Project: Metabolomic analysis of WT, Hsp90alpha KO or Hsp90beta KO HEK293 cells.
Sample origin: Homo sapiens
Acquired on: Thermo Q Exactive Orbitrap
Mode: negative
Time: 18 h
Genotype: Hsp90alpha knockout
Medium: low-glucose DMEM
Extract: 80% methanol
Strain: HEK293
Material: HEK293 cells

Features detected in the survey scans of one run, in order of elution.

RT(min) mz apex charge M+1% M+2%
20.02 183.041 5.7e4 - - -
20.02 149.009 5.6e4 - - -
20.02 320.062 5.6e4 - - -
20.02 172.025 5.4e4 - - -
20.02 166.026 5.3e4 - - -
20.02 115.004 5.3e4 - - -
20.02 137.047 5.3e4 - - -
20.02 144.057 5.3e4 - - -
20.02 174.041 5.2e4 - - -
20.02 306.077 5.2e4 - - -
20.02 201.026 5.1e4 - - -
20.02 242.080 5.1e4 - - -
20.02 192.078 5.0e4 - - -
20.02 171.068 5.0e4 - - -
20.02 177.041 5.0e4 - - -
20.02 135.056 4.9e4 - - -
20.02 148.025 4.8e4 - - -
20.02 145.016 4.8e4 - - -
20.02 234.976 4.8e4 - - -
20.02 231.979 4.6e4 - - -
20.02 142.026 4.4e4 - - -
20.02 188.058 4.4e4 - - -
20.02 203.058 4.1e4 - - -
20.02 216.928 4.1e4 - - -
20.02 176.936 4.1e4 - - -
20.02 249.978 4.0e4 - - -
20.02 181.062 3.8e4 - - -
20.02 201.078 3.8e4 - - -
20.02 198.052 3.8e4 - - -
20.02 202.074 3.8e4 - - -
20.02 168.078 3.7e4 - - -
20.02 174.947 3.7e4 - - -
20.02 190.062 3.7e4 - - -
20.02 206.057 3.7e4 - - -
20.02 144.020 3.7e4 - - -
20.02 151.062 3.6e4 - - -
20.02 209.068 3.6e4 - - -
20.02 123.031 3.6e4 - - -
20.02 155.037 3.5e4 - - -
20.02 172.063 3.5e4 - - -
20.02 186.052 3.5e4 - - -
20.02 207.089 3.5e4 - - -
20.02 197.057 3.4e4 - - -
20.02 189.042 3.4e4 - - -
20.02 110.044 3.3e4 - - -
20.04 152.047 2.5e5 1 7 8
20.04 140.047 1.9e5 - - -
20.04 132.057 1.4e5 - - -
20.04 179.057 1.0e5 - - -
20.04 168.041 7.2e4 - - -
20.04 156.042 6.9e4 - - -
20.04 283.264 6.8e4 - - -
20.04 159.031 6.1e4 - - -
20.04 205.073 6.0e4 - - -
20.04 170.057 5.9e4 - - -
20.04 180.078 5.0e4 - - -
20.04 169.025 4.2e4 - - -
20.04 138.043 3.9e4 - - -
20.04 158.046 3.8e4 - - -
20.04 159.041 3.5e4 - - -
20.04 167.057 3.4e4 - - -
20.08 142.051 4.4e4 - - -
20.11 138.020 3.4e5 - - -
20.11 180.041 1.0e5 - - -
20.11 255.233 8.1e4 - - -
20.11 136.015 6.3e4 - - -
20.11 165.031 5.3e4 - - -
20.11 179.034 5.0e4 - - -
20.11 126.905 4.6e4 - - -
20.11 230.986 4.3e4 - - -
20.11 154.026 3.7e4 - - -
20.11 185.057 3.5e4 - - -
20.11 155.010 3.4e4 - - -
20.13 119.049 3.7e4 - - -
20.15 113.036 4.0e5 1 4 10
20.15 72.993 4.0e5 - - -
20.15 84.009 4.0e5 - - -
20.15 95.025 3.8e5 - - -
20.15 102.020 3.7e5 - - -
20.15 111.020 3.5e5 - - -
20.15 114.020 3.5e5 1 4 -
20.15 90.010 3.2e5 - - -
20.15 108.020 3.0e5 - - -
20.15 96.009 2.9e5 - - -
20.15 116.035 2.7e5 1 6 -
20.15 93.009 2.7e5 - - -
20.15 88.004 2.5e5 - - -
20.15 103.004 2.2e5 - - -
20.15 88.988 2.2e5 - - -
20.15 80.002 1.9e5 - - -
20.15 82.030 1.9e5 - - -
20.15 100.004 1.9e5 - - -
20.15 73.017 1.8e5 - - -
20.15 87.009 1.8e5 - - -
20.15 89.024 1.7e5 - - -
20.15 112.986 1.7e5 - - -
20.15 115.051 1.6e5 - - -
20.15 90.020 1.5e5 - - -
20.15 97.004 1.5e5 - - -
20.15 112.004 1.3e5 - - -
20.15 104.025 1.3e5 - - -
20.15 82.017 1.2e5 - - -
20.15 94.005 1.1e5 - - -
20.15 89.015 1.0e5 - - -
20.15 129.031 1.0e5 - - -
20.15 87.020 1.0e5 - - -
20.15 101.024 1.0e5 - - -
20.15 118.015 9.8e4 - - -
20.15 115.015 9.7e4 - - -
20.15 89.996 9.1e4 - - -
20.15 98.036 8.8e4 - - -
20.15 109.004 8.8e4 - - -
20.15 84.028 8.7e4 - - -
20.15 72.009 8.6e4 - - -
20.15 110.025 8.2e4 - - -
20.15 99.028 8.0e4 - - -
20.15 100.040 7.7e4 - - -
20.15 107.013 7.0e4 - - -
20.15 83.001 6.8e4 - - -
20.15 73.029 5.7e4 - - -
20.15 107.036 5.7e4 - - -
20.15 155.002 5.6e4 - - -
20.15 96.033 4.7e4 - - -
20.15 91.004 4.7e4 - - -
20.15 94.041 4.2e4 - - -
20.15 105.009 3.9e4 - - -
20.15 105.046 3.7e4 - - -
20.15 112.052 3.6e4 - - -
20.15 115.999 3.5e4 - - -
20.17 107.025 3.4e5 - - -
20.17 91.030 3.0e5 - - -
20.17 122.036 2.8e5 - - -
20.17 74.025 2.8e5 - - -
20.17 86.025 2.8e5 - - -
20.17 110.036 1.6e5 - - -
20.17 112.999 1.5e5 - - -
20.17 101.036 7.8e4 - - -
20.17 112.015 5.6e4 - - -
20.17 79.030 5.4e4 - - -
20.17 117.031 4.6e4 - - -
20.17 157.062 4.2e4 - - -
20.17 94.030 3.9e4 - - -
